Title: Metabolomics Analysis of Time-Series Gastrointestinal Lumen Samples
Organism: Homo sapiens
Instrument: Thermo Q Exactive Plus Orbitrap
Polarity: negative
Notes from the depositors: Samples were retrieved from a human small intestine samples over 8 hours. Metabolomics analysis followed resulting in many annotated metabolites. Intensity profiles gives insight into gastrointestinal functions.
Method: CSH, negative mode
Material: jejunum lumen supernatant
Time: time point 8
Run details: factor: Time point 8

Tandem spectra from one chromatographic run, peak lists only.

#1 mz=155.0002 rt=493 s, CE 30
dominant (above 70% of base peak):
72.9915
minor (10-30%):
77.6826	97.4316

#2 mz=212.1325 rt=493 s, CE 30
dominant (above 70% of base peak):
148.1116
major (30-70%):
92.0489	141.0000	146.0960
minor (10-30%):
136.0422	156.0110

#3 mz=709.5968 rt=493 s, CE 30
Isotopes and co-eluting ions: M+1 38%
dominant (above 70% of base peak):
203.0860	307.7113	491.9323	648.3903	687.7082
major (30-70%):
264.9027

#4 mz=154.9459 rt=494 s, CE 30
dominant (above 70% of base peak):
154.9458
trace (below 10%):
72.9915	78.0402	92.0485	112.9587	143.1201

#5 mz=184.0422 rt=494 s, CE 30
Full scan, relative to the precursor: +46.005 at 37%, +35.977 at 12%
dominant (above 70% of base peak):
184.0422
minor (10-30%):
166.0316
trace (below 10%):
75.9606	76.9683	94.9790	114.0272	182.0274

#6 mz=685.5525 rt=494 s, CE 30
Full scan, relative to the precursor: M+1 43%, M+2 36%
dominant (above 70% of base peak):
203.0918
major (30-70%):
192.8566

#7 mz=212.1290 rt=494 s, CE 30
dominant (above 70% of base peak):
148.1117
major (30-70%):
92.0490	141.0001	146.0959
minor (10-30%):
136.0423	156.0111

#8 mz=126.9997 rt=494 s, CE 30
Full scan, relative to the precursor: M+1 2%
dominant (above 70% of base peak):
71.9910	78.0028

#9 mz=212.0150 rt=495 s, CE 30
dominant (above 70% of base peak):
148.1116
major (30-70%):
140.9999	146.0959
minor (10-30%):
92.0490	136.0423	156.0109
trace (below 10%):
134.0267

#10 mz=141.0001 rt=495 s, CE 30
dominant (above 70% of base peak):
73.2874

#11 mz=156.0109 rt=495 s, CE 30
dominant (above 70% of base peak):
156.0110
major (30-70%):
92.0490
trace (below 10%):
78.9716

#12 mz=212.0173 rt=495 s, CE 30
dominant (above 70% of base peak):
148.1116
major (30-70%):
92.0490	141.0000	146.0959
minor (10-30%):
136.0423	156.0110
trace (below 10%):
134.0267

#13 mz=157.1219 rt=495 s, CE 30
dominant (above 70% of base peak):
113.9247	157.1221
minor (10-30%):
75.0073	98.9375
trace (below 10%):
113.0958

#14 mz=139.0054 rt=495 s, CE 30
dominant (above 70% of base peak):
96.9585
major (30-70%):
139.0052

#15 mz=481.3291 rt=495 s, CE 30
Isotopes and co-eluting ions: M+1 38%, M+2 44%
dominant (above 70% of base peak):
156.8533	220.8516	406.2918	433.8867

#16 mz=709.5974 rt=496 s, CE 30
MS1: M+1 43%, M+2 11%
dominant (above 70% of base peak):
108.0567	157.0302	166.0904	227.9366	369.3391

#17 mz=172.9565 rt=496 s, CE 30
dominant (above 70% of base peak):
154.9458
minor (10-30%):
172.9564

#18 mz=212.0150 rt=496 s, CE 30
dominant (above 70% of base peak):
148.1117
major (30-70%):
92.0490	140.9999	146.0960
minor (10-30%):
136.0422	156.0110
trace (below 10%):
134.0267	212.0134

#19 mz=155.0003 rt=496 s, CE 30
dominant (above 70% of base peak):
72.9914
minor (10-30%):
73.0275	79.8778	108.9565

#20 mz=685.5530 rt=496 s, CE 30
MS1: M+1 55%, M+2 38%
dominant (above 70% of base peak):
199.4667
major (30-70%):
220.7792	635.9885
minor (10-30%):
83.3014	101.4630	123.1806

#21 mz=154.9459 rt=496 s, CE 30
dominant (above 70% of base peak):
154.9459
trace (below 10%):
72.9914	83.3879	87.5340	119.2413

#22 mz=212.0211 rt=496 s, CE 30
dominant (above 70% of base peak):
148.1117
major (30-70%):
92.0491	141.0000	146.0960
minor (10-30%):
136.0423	156.0108
trace (below 10%):
134.0269

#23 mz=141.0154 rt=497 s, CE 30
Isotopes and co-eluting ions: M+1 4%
dominant (above 70% of base peak):
72.9930	74.8952	84.1182	106.9559	109.0703	115.0584	118.0778	130.1291	136.9680
major (30-70%):
84.0122	109.8421	109.9858

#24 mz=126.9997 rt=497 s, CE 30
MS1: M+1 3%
dominant (above 70% of base peak):
113.2497

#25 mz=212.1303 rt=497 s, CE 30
dominant (above 70% of base peak):
148.1116
major (30-70%):
92.0490	140.9999	146.0960
minor (10-30%):
136.0422	156.0112
trace (below 10%):
134.0264

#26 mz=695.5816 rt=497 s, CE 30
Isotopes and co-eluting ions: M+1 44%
dominant (above 70% of base peak):
201.1729	248.8285	361.2485	404.7801

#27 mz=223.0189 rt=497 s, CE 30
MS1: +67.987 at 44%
dominant (above 70% of base peak):
141.0153

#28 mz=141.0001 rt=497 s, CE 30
dominant (above 70% of base peak):
81.8919	93.9856	94.0960	94.8705	106.0981	123.9251	124.1357	130.1193	132.9297	133.1059

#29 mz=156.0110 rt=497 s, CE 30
dominant (above 70% of base peak):
156.0110
major (30-70%):
92.0490
trace (below 10%):
78.9716	79.9798

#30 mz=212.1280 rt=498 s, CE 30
dominant (above 70% of base peak):
148.1116
major (30-70%):
140.9999	146.0959
minor (10-30%):
92.0490	136.0423	156.0108
trace (below 10%):
134.0267

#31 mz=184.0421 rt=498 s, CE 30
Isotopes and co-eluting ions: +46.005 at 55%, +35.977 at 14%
dominant (above 70% of base peak):
184.0422
trace (below 10%):
76.9684	94.9790	108.9866	164.0141	166.0317	182.0270

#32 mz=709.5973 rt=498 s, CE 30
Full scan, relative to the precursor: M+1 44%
dominant (above 70% of base peak):
201.2473
major (30-70%):
75.8754	92.0916	324.7199	363.1765	412.8939	471.7177

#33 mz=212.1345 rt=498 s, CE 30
dominant (above 70% of base peak):
148.1116
major (30-70%):
92.0490	140.9999	146.0960
minor (10-30%):
136.0421	156.0107
trace (below 10%):
134.0266

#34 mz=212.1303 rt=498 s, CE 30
dominant (above 70% of base peak):
148.1116
major (30-70%):
92.0490	141.0000	146.0959
minor (10-30%):
136.0420	156.0109
trace (below 10%):
93.0330

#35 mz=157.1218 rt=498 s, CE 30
dominant (above 70% of base peak):
113.9246	157.1219
minor (10-30%):
75.0073	98.9375
trace (below 10%):
93.0520

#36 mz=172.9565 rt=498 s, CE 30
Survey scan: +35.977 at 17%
dominant (above 70% of base peak):
154.9458
minor (10-30%):
172.9565

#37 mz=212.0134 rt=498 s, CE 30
dominant (above 70% of base peak):
148.1116
major (30-70%):
92.0490	140.9999	146.0960
minor (10-30%):
136.0420	156.0109
trace (below 10%):
134.0268

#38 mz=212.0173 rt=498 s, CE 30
dominant (above 70% of base peak):
148.1116
major (30-70%):
92.0490	141.0001	146.0960
minor (10-30%):
136.0422	156.0112

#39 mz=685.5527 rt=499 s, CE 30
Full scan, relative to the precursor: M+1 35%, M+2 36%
dominant (above 70% of base peak):
77.8748	106.3506	175.6624	203.9750	260.7095

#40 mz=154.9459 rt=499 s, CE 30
dominant (above 70% of base peak):
154.9458
minor (10-30%):
72.9915
trace (below 10%):
77.3025	88.1475

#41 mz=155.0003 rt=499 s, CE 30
dominant (above 70% of base peak):
72.9913
minor (10-30%):
76.3415

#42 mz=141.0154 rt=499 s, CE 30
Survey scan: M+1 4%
dominant (above 70% of base peak):
80.8288	119.5411	126.9714

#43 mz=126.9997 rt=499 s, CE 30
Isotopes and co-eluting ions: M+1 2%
dominant (above 70% of base peak):
73.9993

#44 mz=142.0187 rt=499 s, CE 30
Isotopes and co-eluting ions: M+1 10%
dominant (above 70% of base peak):
75.0007	78.1034	84.0229	92.0690	95.9920	101.9402	117.9320	128.1061	139.1595
major (30-70%):
70.0750

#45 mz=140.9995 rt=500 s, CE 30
dominant (above 70% of base peak):
71.0005	71.9545	72.8912	73.9056	75.0670	82.0755	85.0627	89.9620	93.0208	98.9707	102.0586	103.8475	115.9903	132.0203

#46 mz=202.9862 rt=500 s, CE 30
dominant (above 70% of base peak):
174.9912
major (30-70%):
160.9752	202.9863
trace (below 10%):
132.9806

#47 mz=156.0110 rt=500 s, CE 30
dominant (above 70% of base peak):
156.0110
major (30-70%):
92.0490

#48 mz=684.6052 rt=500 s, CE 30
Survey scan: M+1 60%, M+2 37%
dominant (above 70% of base peak):
174.2710	196.9494	275.3400

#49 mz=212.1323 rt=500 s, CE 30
dominant (above 70% of base peak):
148.1116
major (30-70%):
141.0001	146.0959
minor (10-30%):
92.0489	136.0422	156.0109
trace (below 10%):
134.0266

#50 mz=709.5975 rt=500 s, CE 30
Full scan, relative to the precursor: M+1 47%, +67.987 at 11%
dominant (above 70% of base peak):
649.6321
minor (10-30%):
74.8904	201.2082	349.1651	393.3924	459.2482

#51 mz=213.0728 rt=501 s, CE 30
dominant (above 70% of base peak):
149.1151
major (30-70%):
147.0994
minor (10-30%):
92.0489	93.0523	136.0419	140.9999	142.0034	157.0140
trace (below 10%):
137.0458	148.1118	156.0111

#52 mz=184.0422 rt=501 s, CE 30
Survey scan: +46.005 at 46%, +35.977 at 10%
dominant (above 70% of base peak):
184.0421
minor (10-30%):
166.0310
trace (below 10%):
76.9685	87.0070	94.9790	121.0736	182.0258

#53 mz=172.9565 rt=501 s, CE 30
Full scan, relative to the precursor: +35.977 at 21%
dominant (above 70% of base peak):
154.9458
minor (10-30%):
172.9564

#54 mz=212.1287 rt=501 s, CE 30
dominant (above 70% of base peak):
148.1116
major (30-70%):
140.9998	146.0960
minor (10-30%):
92.0489	136.0422	156.0110
trace (below 10%):
134.0267

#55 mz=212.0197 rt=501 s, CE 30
dominant (above 70% of base peak):
148.1116
major (30-70%):
92.0490	140.9999	146.0959
minor (10-30%):
136.0422	156.0107
trace (below 10%):
134.0264

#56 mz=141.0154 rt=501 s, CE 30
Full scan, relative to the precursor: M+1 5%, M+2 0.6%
dominant (above 70% of base peak):
82.5371	82.6509	91.9181	102.1222	118.3385

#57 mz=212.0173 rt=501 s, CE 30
dominant (above 70% of base peak):
148.1116
major (30-70%):
92.0490	140.9998	146.0961
minor (10-30%):
136.0423	156.0108
trace (below 10%):
134.0265	212.0134

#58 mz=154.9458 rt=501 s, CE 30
dominant (above 70% of base peak):
154.9459
trace (below 10%):
72.9914	76.7381	81.7594	107.5923	111.5161

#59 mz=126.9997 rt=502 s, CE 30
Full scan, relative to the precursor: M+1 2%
dominant (above 70% of base peak):
92.2943

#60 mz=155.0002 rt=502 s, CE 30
dominant (above 70% of base peak):
72.9916
minor (10-30%):
97.8685	108.0068	113.9473

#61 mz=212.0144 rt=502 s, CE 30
dominant (above 70% of base peak):
148.1116
major (30-70%):
140.9998	146.0959
minor (10-30%):
92.0490	136.0422	156.0108
trace (below 10%):
134.0263

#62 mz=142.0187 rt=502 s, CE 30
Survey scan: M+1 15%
dominant (above 70% of base peak):
78.0589	92.1115	115.0284	132.8303

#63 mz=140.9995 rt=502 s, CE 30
dominant (above 70% of base peak):
87.4038	97.8456	120.4926	125.5741

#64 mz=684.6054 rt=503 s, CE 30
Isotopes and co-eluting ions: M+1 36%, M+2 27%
dominant (above 70% of base peak):
77.5402	81.5270	162.2639	201.6641	241.3423	242.3005	261.9536	309.4965
major (30-70%):
128.5605

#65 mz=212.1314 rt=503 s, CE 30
dominant (above 70% of base peak):
148.1116
major (30-70%):
92.0490	140.9999	146.0959
minor (10-30%):
136.0422	156.0110
trace (below 10%):
134.0265

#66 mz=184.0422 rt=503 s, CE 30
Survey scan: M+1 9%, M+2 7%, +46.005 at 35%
dominant (above 70% of base peak):
184.0422
trace (below 10%):
74.8942	76.9686	94.9791	166.0318

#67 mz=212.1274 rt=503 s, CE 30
dominant (above 70% of base peak):
148.1116
major (30-70%):
92.0490	140.9999	146.0960
minor (10-30%):
136.0423	156.0111
trace (below 10%):
134.0265

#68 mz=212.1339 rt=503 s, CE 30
dominant (above 70% of base peak):
148.1116
major (30-70%):
92.0490	141.0000	146.0960
minor (10-30%):
136.0422	156.0109

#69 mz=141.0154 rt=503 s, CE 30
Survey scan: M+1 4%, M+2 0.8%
dominant (above 70% of base peak):
125.5814	137.2428

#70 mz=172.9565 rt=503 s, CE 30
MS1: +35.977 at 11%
dominant (above 70% of base peak):
154.9458
minor (10-30%):
172.9565

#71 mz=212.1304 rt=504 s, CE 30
dominant (above 70% of base peak):
148.1116
major (30-70%):
92.0489	140.9998	146.0960
minor (10-30%):
136.0421	156.0110
trace (below 10%):
134.0263

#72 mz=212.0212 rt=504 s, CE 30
dominant (above 70% of base peak):
148.1117
major (30-70%):
92.0490	141.0000	146.0960
minor (10-30%):
136.0422	156.0110
trace (below 10%):
134.0265

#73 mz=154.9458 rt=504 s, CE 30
dominant (above 70% of base peak):
154.9459
trace (below 10%):
72.9915	73.0272	92.0489

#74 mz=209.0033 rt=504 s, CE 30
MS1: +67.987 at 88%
dominant (above 70% of base peak):
126.9999
minor (10-30%):
141.0155
trace (below 10%):
76.9686	127.0367	166.9822	182.1915	198.0785

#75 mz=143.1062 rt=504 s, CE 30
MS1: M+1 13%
dominant (above 70% of base peak):
143.1067
minor (10-30%):
89.0383	106.0974	121.8830

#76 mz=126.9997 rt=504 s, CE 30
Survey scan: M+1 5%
dominant (above 70% of base peak):
76.2451	85.9247	89.5286	94.6428

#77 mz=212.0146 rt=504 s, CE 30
dominant (above 70% of base peak):
148.1116
major (30-70%):
141.0000	146.0959
minor (10-30%):
92.0490	136.0422	156.0108
trace (below 10%):
134.0263

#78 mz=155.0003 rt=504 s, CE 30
dominant (above 70% of base peak):
72.9916
minor (10-30%):
73.0280
trace (below 10%):
137.1704

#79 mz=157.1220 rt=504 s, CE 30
dominant (above 70% of base peak):
113.9247	157.1219
minor (10-30%):
75.0071	98.9376
trace (below 10%):
93.0525

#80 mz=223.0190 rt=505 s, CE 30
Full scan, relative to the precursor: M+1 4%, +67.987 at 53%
dominant (above 70% of base peak):
141.0154
trace (below 10%):
141.0506

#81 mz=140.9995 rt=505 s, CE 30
dominant (above 70% of base peak):
74.0527	74.5705	116.6179	120.3131

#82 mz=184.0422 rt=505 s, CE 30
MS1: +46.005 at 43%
dominant (above 70% of base peak):
184.0422
trace (below 10%):
71.9945	76.9684	94.9789	166.0317	181.8847

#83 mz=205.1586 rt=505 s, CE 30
dominant (above 70% of base peak):
205.1587
trace (below 10%):
132.9355	162.8919

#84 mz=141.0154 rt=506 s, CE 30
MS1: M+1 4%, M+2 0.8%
dominant (above 70% of base peak):
78.8905	81.1363	111.3962

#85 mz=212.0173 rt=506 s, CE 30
dominant (above 70% of base peak):
148.1117
major (30-70%):
92.0489	140.9999	146.0959
minor (10-30%):
136.0421	156.0110
trace (below 10%):
134.0268	212.0133

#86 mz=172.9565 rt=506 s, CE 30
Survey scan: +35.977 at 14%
dominant (above 70% of base peak):
154.9458
minor (10-30%):
172.9565

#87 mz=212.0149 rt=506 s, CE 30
dominant (above 70% of base peak):
148.1117
major (30-70%):
92.0490	141.0000	146.0960
minor (10-30%):
136.0422	156.0109
trace (below 10%):
212.0109

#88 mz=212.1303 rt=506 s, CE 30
dominant (above 70% of base peak):
148.1117
major (30-70%):
92.0490	141.0000	146.0960
minor (10-30%):
136.0422	156.0109

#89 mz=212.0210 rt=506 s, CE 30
dominant (above 70% of base peak):
148.1116
major (30-70%):
92.0490	146.0960
minor (10-30%):
136.0423	141.0000	156.0111
trace (below 10%):
134.0267

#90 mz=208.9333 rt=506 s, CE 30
dominant (above 70% of base peak):
126.9996
minor (10-30%):
141.0157
trace (below 10%):
76.9682	84.9888	166.9819	203.0804

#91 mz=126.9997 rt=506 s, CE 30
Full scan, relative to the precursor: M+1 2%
dominant (above 70% of base peak):
94.0421	99.3652	109.6742
